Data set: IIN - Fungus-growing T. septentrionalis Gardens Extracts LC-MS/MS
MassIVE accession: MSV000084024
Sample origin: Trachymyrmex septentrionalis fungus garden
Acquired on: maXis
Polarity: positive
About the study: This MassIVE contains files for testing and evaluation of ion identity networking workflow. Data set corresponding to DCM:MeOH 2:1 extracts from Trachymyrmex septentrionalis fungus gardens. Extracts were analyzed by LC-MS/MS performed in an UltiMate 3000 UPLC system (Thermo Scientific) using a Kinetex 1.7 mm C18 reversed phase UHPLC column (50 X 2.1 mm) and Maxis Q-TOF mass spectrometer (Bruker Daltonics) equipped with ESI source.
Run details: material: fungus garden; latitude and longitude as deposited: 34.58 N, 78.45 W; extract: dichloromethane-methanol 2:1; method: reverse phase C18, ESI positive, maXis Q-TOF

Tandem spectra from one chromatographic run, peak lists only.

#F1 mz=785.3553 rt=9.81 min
[107.047] 21, [108.052] 15, [121.045] 15, [147.076] 9, [149.062] 8, [161.059] 11, [163.114] 18, [167.176] 10, [209.077] 9, [219.113] 8, [219.168] 44, [247.092] 10, [297.115] 9, [301.177] 10, [349.165] 9, [391.249] 10, [392.273] 12, [399.000] 8, [415.164] 14, [416.175] 8, [457.176] 14, [471.238] 10, [516.364] 8, [517.350] 7, [522.408] 6, [563.064] 6, [563.230] 100, [563.443] 8, [564.229] 28, [569.294] 9, [619.279] 28, [619.329] 9, [620.302] 26, [621.274] 10, [735.600] 6, [783.214] 17

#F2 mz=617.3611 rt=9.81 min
[115.073] 8, [149.057] 15, [217.141] 10, [219.128] 15, [219.170] 100, [219.217] 7, [220.175] 14, [254.104] 7, [259.163] 7, [263.056] 7, [288.144] 7, [289.120] 14, [291.108] 7, [325.006] 6, [333.108] 13, [335.106] 13, [336.126] 14, [339.121] 7, [351.125] 7, [354.125] 16, [374.137] 8, [419.143] 8, [433.167] 7, [448.305] 7, [477.173] 8, [493.197] 10, [505.217] 11, [561.292] 8, [562.794] 6, [577.202] 8, [607.622] 7, [617.362] 15

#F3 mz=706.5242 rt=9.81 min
[124.081] 10, [137.128] 16, [188.144] 13, [193.114] 11, [217.137] 16, [230.102] 15, [235.143] 11, [244.134] 9, [247.117] 10, [261.135] 9, [264.192] 10, [270.106] 8, [304.121] 9, [318.195] 14, [334.217] 13, [344.219] 9, [372.275] 11, [374.286] 10, [378.270] 14, [418.254] 11, [428.211] 9, [429.247] 13, [436.266] 12, [438.287] 11, [466.265] 10, [474.319] 20, [475.300] 9, [494.365] 19, [531.378] 9, [594.393] 53, [596.401] 14, [604.466] 20, [637.292] 11, [664.187] 9, [704.529] 9, [706.522] 100

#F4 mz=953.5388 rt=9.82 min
[107.048] 11, [149.060] 23, [163.111] 31, [205.118] 10, [213.091] 9, [265.109] 8, [353.176] 12, [388.245] 7, [406.186] 11, [407.185] 8, [415.179] 33, [416.158] 7, [426.203] 7, [471.238] 21, [527.277] 8, [563.223] 78, [564.237] 49, [565.227] 10, [569.302] 9, [619.292] 88, [620.293] 31, [621.326] 9, [675.362] 100, [676.351] 23, [676.480] 6, [677.379] 9, [711.296] 8, [730.285] 12, [731.419] 30, [731.577] 8, [732.417] 23, [768.349] 7, [823.397] 10, [879.499] 7, [919.939] 7, [951.559] 8

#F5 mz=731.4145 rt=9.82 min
[107.053] 9, [149.057] 16, [163.110] 100, [164.116] 10, [191.181] 10, [205.130] 9, [248.141] 8, [279.135] 8, [287.158] 6, [287.187] 4, [360.314] 12, [363.260] 8, [364.345] 4, [391.257] 25, [407.204] 6, [490.329] 9, [493.391] 5, [497.268] 7, [561.245] 6, [563.142] 4, [563.222] 25, [564.233] 9, [565.266] 9, [569.322] 7, [570.320] 7, [623.480] 7, [689.366] 8, [692.995] 9, [723.282] 8, [728.972] 7, [731.411] 89

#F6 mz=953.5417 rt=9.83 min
[107.048] 4, [149.056] 7, [163.107] 17, [205.118] 10, [206.122] 6, [291.123] 5, [397.177] 4, [415.171] 23, [415.207] 8, [445.160] 4, [454.227] 8, [457.185] 6, [471.236] 10, [528.297] 4, [563.227] 100, [564.227] 31, [565.223] 6, [569.317] 4, [619.292] 37, [620.293] 27, [621.296] 6, [626.279] 4, [675.357] 22, [676.352] 9, [677.291] 5, [677.357] 6, [711.280] 9, [712.310] 8, [729.273] 4, [730.325] 7, [731.419] 30, [732.449] 5, [733.390] 6, [758.578] 4, [767.333] 10, [848.660] 6

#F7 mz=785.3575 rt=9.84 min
[107.047] 15, [169.046] 13, [184.072] 12, [187.107] 11, [197.154] 6, [201.085] 15, [219.170] 41, [220.180] 9, [229.086] 10, [231.103] 13, [232.162] 8, [233.076] 11, [247.092] 20, [281.061] 9, [281.113] 5, [281.171] 19, [293.107] 11, [301.122] 13, [303.186] 9, [321.205] 15, [361.253] 15, [415.172] 12, [460.931] 9, [514.361] 7, [559.178] 7, [563.229] 100, [564.221] 27, [565.225] 8, [578.182] 10, [583.404] 9, [619.288] 21, [621.286] 12, [622.289] 7, [717.524] 8, [765.607] 6, [783.212] 10

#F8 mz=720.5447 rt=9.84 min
[133.100] 10, [145.053] 11, [189.146] 7, [191.114] 8, [234.146] 9, [260.131] 8, [265.122] 8, [278.137] 8, [281.163] 7, [306.133] 7, [318.243] 8, [335.102] 6, [351.312] 8, [365.226] 6, [390.265] 6, [392.288] 35, [418.250] 7, [450.281] 8, [452.310] 32, [453.293] 9, [453.324] 6, [462.255] 7, [495.273] 6, [548.397] 8, [549.479] 7, [552.075] 6, [564.362] 7, [564.428] 19, [565.420] 18, [566.409] 17, [608.428] 14, [609.413] 19, [657.463] 6, [717.574] 7, [718.575] 7, [720.544] 100

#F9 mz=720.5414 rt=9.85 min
[205.155] 13, [234.111] 12, [234.163] 9, [239.098] 14, [252.156] 18, [255.201] 9, [262.140] 15, [280.151] 9, [287.234] 15, [306.110] 10, [322.119] 9, [324.141] 9, [377.258] 12, [410.298] 9, [452.299] 100, [453.307] 23, [472.373] 10, [492.331] 11, [496.188] 9, [497.296] 21, [502.386] 10, [521.322] 10, [547.387] 9, [548.386] 9, [564.198] 9, [564.388] 11, [564.427] 45, [564.498] 9, [565.424] 10, [604.459] 9, [608.425] 49, [609.415] 32, [694.849] 9, [706.189] 9, [717.535] 16, [720.550] 94

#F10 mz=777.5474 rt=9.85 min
[135.120] 9, [191.054] 10, [191.184] 7, [221.080] 47, [221.149] 12, [262.111] 7, [267.085] 55, [268.102] 8, [281.043] 7, [282.097] 11, [283.041] 7, [285.090] 8, [286.092] 18, [335.211] 8, [350.197] 8, [354.200] 8, [388.170] 9, [388.265] 9, [394.213] 7, [415.231] 10, [453.290] 8, [520.218] 9, [548.318] 8, [606.433] 7, [659.425] 7, [661.510] 10, [663.419] 17, [664.396] 7, [665.418] 7, [666.434] 18, [717.257] 9, [717.537] 20, [718.522] 17, [774.594] 8, [775.540] 33, [777.547] 100

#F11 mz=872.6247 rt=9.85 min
[125.061] 5, [170.910] 6, [220.097] 3, [251.144] 3, [252.116] 4, [286.173] 3, [337.004] 6, [344.158] 6, [362.157] 9, [381.165] 3, [391.095] 2, [420.201] 11, [421.199] 2, [436.231] 3, [445.312] 3, [457.156] 5, [461.315] 6, [462.274] 3, [532.323] 2, [577.445] 3, [584.387] 3, [588.328] 4, [591.352] 4, [684.461] 5, [698.471] 5, [700.485] 5, [759.460] 4, [761.534] 6, [766.575] 3, [767.339] 4, [812.595] 12, [813.590] 6, [815.608] 3, [833.334] 4, [870.612] 8, [872.618] 100

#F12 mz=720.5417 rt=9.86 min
[234.141] 7, [278.113] 4, [278.137] 9, [278.187] 4, [279.152] 4, [294.169] 5, [324.139] 10, [325.164] 5, [329.250] 4, [340.169] 4, [346.277] 4, [392.282] 8, [404.282] 5, [436.266] 9, [438.268] 4, [439.308] 7, [452.250] 4, [452.299] 11, [454.285] 5, [455.286] 4, [489.381] 4, [496.291] 15, [497.290] 9, [497.321] 4, [502.387] 4, [548.384] 11, [549.397] 6, [564.423] 11, [566.435] 4, [586.435] 5, [608.412] 48, [609.420] 15, [610.429] 4, [684.284] 4, [717.441] 5, [720.537] 100

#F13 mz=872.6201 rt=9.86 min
[155.053] 5, [165.090] 6, [184.071] 5, [199.120] 4, [230.808] 5, [272.164] 6, [288.115] 4, [298.143] 9, [314.133] 6, [316.166] 5, [318.146] 4, [324.106] 4, [349.084] 4, [360.152] 4, [362.157] 7, [369.212] 6, [380.180] 4, [381.164] 8, [393.237] 4, [420.213] 4, [591.443] 4, [611.464] 4, [630.742] 5, [700.457] 4, [701.476] 5, [757.535] 6, [760.495] 8, [761.499] 5, [764.647] 4, [811.586] 10, [812.586] 21, [813.596] 4, [813.625] 5, [815.491] 4, [870.602] 15, [872.613] 100

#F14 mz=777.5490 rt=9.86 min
[133.100] 8, [165.099] 9, [167.056] 12, [177.981] 9, [197.122] 9, [205.191] 10, [221.078] 13, [223.093] 9, [230.041] 8, [232.030] 8, [239.095] 9, [265.065] 9, [267.091] 36, [268.085] 12, [277.122] 12, [285.098] 31, [286.105] 20, [299.072] 8, [314.128] 10, [322.224] 8, [328.908] 8, [355.360] 8, [356.065] 8, [372.101] 12, [391.274] 11, [429.083] 9, [448.270] 10, [521.396] 16, [524.350] 13, [663.411] 30, [665.435] 16, [717.506] 8, [717.603] 9, [761.585] 8, [775.530] 63, [777.553] 100

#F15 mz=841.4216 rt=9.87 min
[107.046] 55, [149.063] 17, [163.111] 52, [249.113] 16, [277.132] 13, [292.081] 13, [296.291] 14, [299.139] 19, [306.123] 25, [309.120] 16, [323.158] 35, [323.274] 17, [325.167] 18, [337.141] 18, [415.171] 35, [537.259] 15, [563.227] 100, [564.228] 84, [564.270] 23, [604.476] 16, [607.422] 19, [609.397] 19, [617.976] 14, [619.286] 64, [678.401] 20, [732.479] 13, [757.514] 14, [757.548] 14, [761.619] 16, [762.586] 17, [763.408] 14, [766.771] 15, [767.319] 28, [768.332] 13, [769.401] 16, [783.578] 41

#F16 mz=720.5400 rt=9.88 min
[169.123] 2, [217.140] 3, [234.148] 5, [242.113] 2, [260.127] 4, [278.137] 9, [279.142] 5, [296.147] 2, [324.139] 10, [325.152] 7, [372.270] 2, [373.266] 2, [384.171] 4, [390.260] 6, [392.281] 2, [393.286] 3, [436.262] 8, [437.263] 4, [452.239] 4, [452.297] 7, [454.277] 4, [496.288] 29, [497.298] 2, [548.398] 7, [550.422] 4, [564.427] 7, [566.386] 3, [566.401] 4, [608.310] 3, [608.336] 4, [608.415] 57, [609.417] 27, [610.414] 7, [611.406] 2, [660.541] 3, [720.541] 100

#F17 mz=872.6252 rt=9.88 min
[170.092] 3, [224.084] 3, [246.099] 3, [270.145] 4, [293.095] 4, [303.136] 3, [305.165] 3, [323.107] 3, [334.163] 3, [335.165] 3, [361.803] 2, [362.152] 11, [366.976] 3, [380.105] 3, [381.175] 2, [384.176] 4, [399.203] 3, [400.195] 3, [408.188] 2, [433.249] 4, [490.153] 4, [557.850] 3, [596.005] 2, [619.432] 2, [646.366] 2, [700.472] 4, [701.494] 5, [702.334] 2, [702.517] 3, [758.502] 2, [760.478] 5, [761.499] 3, [812.605] 10, [870.598] 14, [870.641] 5, [872.622] 100

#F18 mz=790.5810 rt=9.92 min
[125.057] 5, [200.091] 5, [219.175] 8, [227.064] 4, [234.139] 5, [243.207] 6, [253.102] 7, [280.177] 5, [285.189] 5, [287.201] 4, [288.141] 5, [294.134] 5, [299.122] 6, [305.133] 8, [305.185] 5, [306.075] 4, [306.151] 5, [330.168] 14, [348.158] 7, [363.164] 13, [377.185] 6, [394.188] 5, [460.301] 5, [488.302] 4, [506.290] 5, [519.323] 5, [559.425] 6, [569.429] 8, [575.410] 5, [618.421] 9, [674.448] 8, [703.105] 5, [731.543] 5, [786.578] 6, [787.581] 7, [790.574] 100

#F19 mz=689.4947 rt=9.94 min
[115.963] 4, [149.058] 8, [179.143] 3, [197.083] 4, [217.117] 2, [253.107] 2, [274.145] 3, [297.207] 4, [316.205] 2, [321.176] 3, [323.022] 3, [330.087] 3, [338.120] 3, [351.266] 3, [353.123] 2, [422.285] 3, [442.316] 2, [447.232] 4, [465.243] 17, [466.283] 4, [511.366] 3, [525.294] 2, [577.289] 2, [577.369] 36, [578.303] 3, [578.376] 12, [579.398] 6, [593.076] 2, [602.010] 2, [621.970] 3, [634.461] 3, [641.438] 2, [652.468] 2, [687.403] 3, [687.572] 4, [689.495] 100

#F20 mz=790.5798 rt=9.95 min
[177.069] 5, [225.111] 4, [274.274] 5, [282.257] 5, [287.333] 7, [348.172] 7, [350.202] 7, [351.223] 5, [376.168] 14, [389.213] 5, [417.260] 4, [425.393] 5, [436.214] 5, [460.309] 5, [498.954] 6, [506.308] 5, [519.298] 5, [548.407] 8, [563.331] 5, [575.399] 4, [603.477] 7, [613.608] 5, [618.419] 6, [619.428] 5, [675.450] 5, [676.502] 7, [677.422] 6, [727.431] 5, [730.518] 11, [731.535] 4, [786.585] 23, [787.593] 32, [788.058] 5, [788.585] 20, [788.973] 5, [790.582] 100

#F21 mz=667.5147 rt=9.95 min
[111.132] 18, [115.035] 14, [115.081] 13, [123.080] 11, [126.026] 16, [149.058] 85, [152.039] 14, [165.061] 17, [165.155] 13, [167.072] 10, [173.130] 9, [179.039] 11, [191.159] 14, [193.048] 23, [194.055] 12, [195.065] 22, [196.067] 13, [220.745] 10, [221.043] 100, [223.052] 10, [224.066] 10, [238.989] 14, [239.056] 86, [261.217] 10, [265.110] 13, [287.148] 9, [334.286] 17, [370.314] 12, [371.318] 12, [411.355] 18, [414.053] 10, [501.016] 11, [501.171] 12, [525.358] 10, [539.386] 10, [622.027] 10

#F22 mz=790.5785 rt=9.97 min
[221.162] 4, [263.123] 4, [271.129] 4, [305.206] 6, [348.170] 13, [350.185] 5, [352.201] 4, [380.197] 5, [394.176] 8, [436.250] 6, [460.312] 7, [464.258] 6, [478.328] 4, [479.273] 5, [506.308] 14, [534.389] 5, [548.377] 5, [563.338] 5, [563.460] 5, [564.356] 5, [576.343] 5, [600.434] 4, [619.452] 7, [620.456] 5, [654.476] 5, [675.467] 7, [676.466] 6, [678.452] 5, [684.009] 4, [786.459] 4, [786.582] 25, [787.047] 4, [787.501] 5, [787.584] 47, [788.591] 33, [790.574] 100

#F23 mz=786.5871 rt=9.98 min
[132.028] 2, [133.075] 2, [133.095] 2, [141.053] 2, [145.098] 2, [167.997] 3, [211.064] 2, [266.996] 2, [306.115] 2, [318.128] 2, [324.189] 2, [329.257] 2, [348.180] 3, [349.193] 2, [376.173] 2, [386.223] 2, [394.180] 2, [451.038] 2, [506.300] 2, [544.327] 3, [560.321] 2, [562.325] 4, [566.231] 2, [566.504] 2, [618.441] 2, [672.439] 3, [673.439] 3, [674.461] 15, [675.391] 2, [675.474] 4, [678.460] 4, [722.586] 2, [728.406] 2, [783.200] 2, [784.570] 12, [786.580] 100

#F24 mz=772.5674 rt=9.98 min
[96.014] 6, [110.094] 4, [137.056] 4, [138.071] 4, [166.095] 6, [167.100] 5, [222.137] 4, [265.062] 4, [287.089] 6, [293.182] 8, [295.141] 4, [322.206] 10, [323.210] 6, [335.213] 27, [335.357] 5, [336.225] 15, [351.197] 5, [378.267] 7, [391.232] 6, [391.278] 51, [392.278] 21, [393.292] 6, [404.318] 4, [511.358] 8, [519.373] 18, [546.309] 4, [575.439] 8, [576.426] 5, [603.520] 10, [617.830] 4, [660.457] 10, [666.518] 4, [713.033] 5, [730.956] 4, [770.818] 5, [772.571] 100

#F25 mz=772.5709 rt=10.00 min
[138.049] 11, [149.043] 8, [160.000] 9, [178.090] 10, [181.944] 11, [194.128] 15, [195.001] 11, [202.841] 10, [207.132] 37, [208.155] 9, [222.163] 11, [240.169] 11, [279.151] 10, [281.100] 12, [322.207] 21, [334.125] 10, [335.220] 81, [336.225] 17, [336.257] 9, [357.155] 10, [378.281] 11, [379.270] 11, [391.281] 100, [392.283] 37, [424.276] 12, [501.135] 8, [512.352] 9, [512.380] 9, [519.382] 29, [520.370] 16, [521.369] 12, [575.431] 16, [660.429] 17, [660.491] 10, [691.516] 9, [771.051] 9

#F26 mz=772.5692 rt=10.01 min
[145.050] 5, [152.069] 6, [164.003] 6, [179.109] 5, [197.110] 6, [201.110] 7, [207.096] 5, [207.130] 9, [222.153] 10, [226.949] 5, [229.060] 5, [247.059] 4, [282.098] 5, [295.146] 4, [335.216] 50, [336.222] 9, [348.292] 7, [349.232] 4, [378.276] 5, [389.184] 5, [390.452] 5, [391.276] 20, [392.282] 9, [429.226] 5, [519.370] 8, [520.366] 10, [569.350] 5, [623.527] 6, [687.457] 5, [712.313] 5, [717.520] 4, [769.305] 4, [769.440] 5, [769.970] 5, [771.015] 5, [772.561] 100

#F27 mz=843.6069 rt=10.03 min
[163.111] 7, [173.069] 6, [219.138] 7, [278.137] 6, [283.171] 6, [308.188] 8, [313.087] 8, [316.013] 6, [329.107] 10, [351.216] 5, [352.152] 5, [374.214] 6, [380.973] 6, [416.180] 6, [417.309] 6, [418.266] 6, [435.736] 7, [457.197] 6, [457.291] 6, [563.245] 8, [588.147] 6, [649.467] 10, [671.442] 6, [691.512] 14, [717.482] 6, [761.591] 14, [762.603] 7, [783.534] 7, [783.585] 39, [784.584] 14, [785.588] 14, [786.579] 11, [814.737] 5, [840.350] 6, [841.572] 7, [843.604] 100

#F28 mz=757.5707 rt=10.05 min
[115.965] 2, [131.995] 1, [203.120] 2, [306.209] 3, [387.007] 3, [403.261] 3, [421.204] 1, [431.247] 10, [432.236] 8, [432.392] 1, [444.302] 1, [444.334] 2, [471.314] 1, [515.317] 2, [515.377] 9, [516.399] 2, [517.181] 2, [533.319] 3, [535.197] 1, [543.372] 3, [544.374] 3, [545.359] 2, [562.210] 1, [577.703] 1, [603.519] 1, [645.442] 18, [646.441] 3, [647.433] 1, [647.476] 3, [674.154] 1, [689.524] 3, [691.474] 2, [691.521] 4, [692.514] 3, [755.626] 2, [757.568] 100

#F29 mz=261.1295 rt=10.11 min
[110.139] 11, [132.990] 7, [133.075] 4, [156.077] 8, [169.089] 12, [199.995] 6, [202.134] 13, [203.100] 6, [203.169] 7, [212.876] 10, [217.166] 8, [259.166] 7, [261.129] 100

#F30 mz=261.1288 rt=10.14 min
[115.959] 12, [116.968] 5, [144.996] 10, [145.983] 9, [166.062] 10, [167.063] 6, [172.973] 6, [184.118] 5, [204.106] 9, [214.123] 12, [220.877] 9, [233.898] 6, [258.038] 6, [261.130] 100

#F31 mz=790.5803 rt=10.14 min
[219.020] 6, [237.081] 4, [261.077] 3, [272.150] 4, [279.072] 3, [280.077] 3, [290.823] 3, [298.995] 3, [333.141] 3, [420.159] 3, [461.051] 3, [495.276] 3, [506.298] 4, [516.800] 3, [548.408] 5, [553.439] 3, [556.916] 3, [567.331] 4, [578.367] 3, [620.281] 3, [624.315] 3, [674.450] 4, [678.461] 8, [679.450] 5, [691.344] 3, [705.519] 4, [733.505] 3, [735.448] 4, [743.497] 3, [786.579] 8, [787.046] 5, [787.547] 7, [787.593] 5, [788.493] 3, [788.589] 3, [790.583] 100

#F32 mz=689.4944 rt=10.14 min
[115.965] 7, [139.987] 6, [144.001] 10, [159.991] 7, [173.073] 4, [217.105] 7, [221.082] 5, [223.059] 5, [225.215] 4, [244.063] 5, [279.254] 7, [300.217] 5, [326.993] 5, [329.033] 6, [329.980] 6, [360.280] 7, [366.970] 6, [391.235] 5, [403.336] 6, [409.174] 4, [450.267] 9, [465.240] 20, [466.246] 15, [535.358] 7, [560.464] 5, [577.373] 23, [578.380] 12, [579.390] 9, [580.346] 5, [603.367] 6, [620.353] 6, [633.098] 4, [646.994] 7, [650.525] 6, [680.286] 5, [689.492] 100

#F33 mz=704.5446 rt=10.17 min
[109.104] 9, [188.112] 8, [189.775] 10, [190.122] 34, [191.126] 11, [199.087] 8, [217.120] 13, [240.138] 16, [245.113] 13, [245.136] 11, [276.152] 8, [279.191] 16, [280.197] 15, [281.135] 11, [286.138] 73, [287.145] 16, [304.151] 100, [305.150] 17, [322.163] 65, [323.165] 31, [324.172] 7, [350.162] 48, [416.279] 14, [434.284] 42, [435.291] 21, [436.313] 8, [439.155] 8, [462.279] 50, [463.286] 25, [479.269] 10, [480.286] 9, [524.859] 8, [546.410] 7, [574.408] 9, [591.383] 20, [592.434] 13

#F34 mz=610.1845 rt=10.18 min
[147.064] 14, [149.041] 30, [167.053] 12, [207.031] 19, [221.082] 50, [222.084] 9, [223.071] 9, [225.039] 5, [239.093] 60, [240.092] 7, [266.998] 47, [269.000] 9, [269.993] 5, [281.050] 51, [285.007] 76, [286.010] 11, [287.010] 9, [299.061] 67, [300.063] 6, [301.055] 14, [310.307] 5, [326.965] 12, [327.962] 5, [344.974] 11, [355.070] 100, [356.067] 34, [357.065] 23, [359.028] 8, [373.080] 5, [400.983] 22, [401.980] 12, [402.981] 5, [415.036] 28, [416.039] 9, [418.994] 20, [420.996] 6

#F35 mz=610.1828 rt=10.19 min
[147.064] 12, [149.043] 27, [167.055] 13, [168.060] 4, [207.029] 5, [221.084] 35, [222.086] 4, [223.078] 9, [225.043] 7, [239.095] 44, [240.092] 8, [266.998] 37, [268.002] 4, [281.052] 33, [282.050] 8, [283.042] 4, [285.010] 63, [286.015] 10, [287.012] 7, [299.063] 36, [300.077] 12, [301.062] 5, [344.973] 6, [345.975] 4, [355.070] 100, [356.071] 21, [357.070] 16, [373.080] 7, [400.988] 21, [401.990] 12, [402.977] 6, [415.045] 13, [416.024] 7, [418.994] 16, [589.408] 4, [610.179] 5

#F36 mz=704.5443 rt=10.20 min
[149.093] 6, [188.104] 5, [190.122] 33, [217.120] 8, [227.104] 6, [235.129] 6, [240.137] 8, [245.117] 18, [276.156] 9, [281.135] 7, [286.140] 100, [287.144] 17, [304.153] 57, [305.135] 6, [305.156] 7, [322.164] 90, [323.169] 8, [332.148] 10, [350.159] 49, [351.162] 15, [368.170] 7, [416.276] 7, [434.294] 50, [435.290] 22, [436.305] 6, [462.280] 31, [463.291] 16, [479.257] 7, [480.297] 10, [481.299] 10, [546.418] 18, [574.413] 5, [591.384] 14, [592.390] 7, [592.424] 7, [704.535] 68

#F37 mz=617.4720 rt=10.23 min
[157.005] 11, [184.891] 10, [185.013] 16, [225.050] 10, [257.041] 11, [269.948] 9, [285.023] 12, [291.140] 12, [299.097] 10, [301.292] 9, [323.753] 8, [327.203] 8, [358.071] 18, [393.974] 8, [413.980] 15, [433.969] 7, [435.954] 9, [445.017] 9, [455.991] 20, [456.431] 10, [475.993] 10, [493.201] 7, [505.379] 10, [507.357] 15, [515.328] 9, [517.135] 12, [517.291] 9, [539.984] 13, [549.493] 14, [576.008] 10, [586.459] 7, [614.604] 13, [615.421] 11, [615.461] 14, [615.579] 28, [617.473] 100

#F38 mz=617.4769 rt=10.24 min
[133.970] 10, [167.994] 12, [189.053] 13, [190.875] 5, [204.960] 13, [219.173] 9, [228.141] 13, [243.936] 10, [247.936] 13, [290.844] 10, [313.006] 8, [331.960] 13, [337.005] 14, [360.049] 13, [366.221] 8, [388.035] 5, [393.978] 10, [399.130] 8, [414.165] 12, [431.957] 10, [449.303] 9, [477.996] 15, [505.343] 36, [507.375] 21, [539.942] 13, [539.980] 14, [560.453] 9, [561.303] 6, [614.565] 8, [615.416] 10, [615.471] 9, [615.561] 19, [617.479] 100

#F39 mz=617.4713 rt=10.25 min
[117.958] 10, [119.951] 8, [124.062] 13, [164.114] 10, [195.022] 9, [219.165] 13, [220.179] 10, [233.095] 17, [246.987] 14, [247.924] 9, [268.989] 10, [270.974] 11, [278.935] 11, [299.180] 9, [333.117] 9, [335.098] 9, [349.970] 9, [393.976] 16, [407.026] 9, [411.972] 9, [415.969] 18, [431.268] 8, [433.013] 11, [453.205] 10, [455.986] 30, [470.949] 9, [483.003] 8, [505.333] 14, [511.411] 10, [524.402] 11, [540.002] 15, [553.449] 9, [558.047] 16, [614.764] 9, [615.578] 8, [617.480] 100

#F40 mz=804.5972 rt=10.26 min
[118.953] 10, [208.096] 17, [211.060] 11, [216.920] 16, [217.088] 12, [263.123] 11, [284.799] 11, [297.124] 10, [311.233] 12, [331.239] 10, [375.193] 8, [396.293] 11, [479.023] 9, [480.079] 8, [504.223] 8, [518.341] 10, [521.349] 12, [532.479] 8, [541.425] 7, [547.120] 9, [553.103] 8, [588.882] 9, [604.451] 19, [605.492] 8, [605.528] 8, [612.441] 11, [674.024] 12, [692.467] 8, [695.399] 8, [719.000] 8, [745.572] 8, [747.291] 13, [749.258] 12, [800.478] 9, [801.062] 9, [804.589] 100
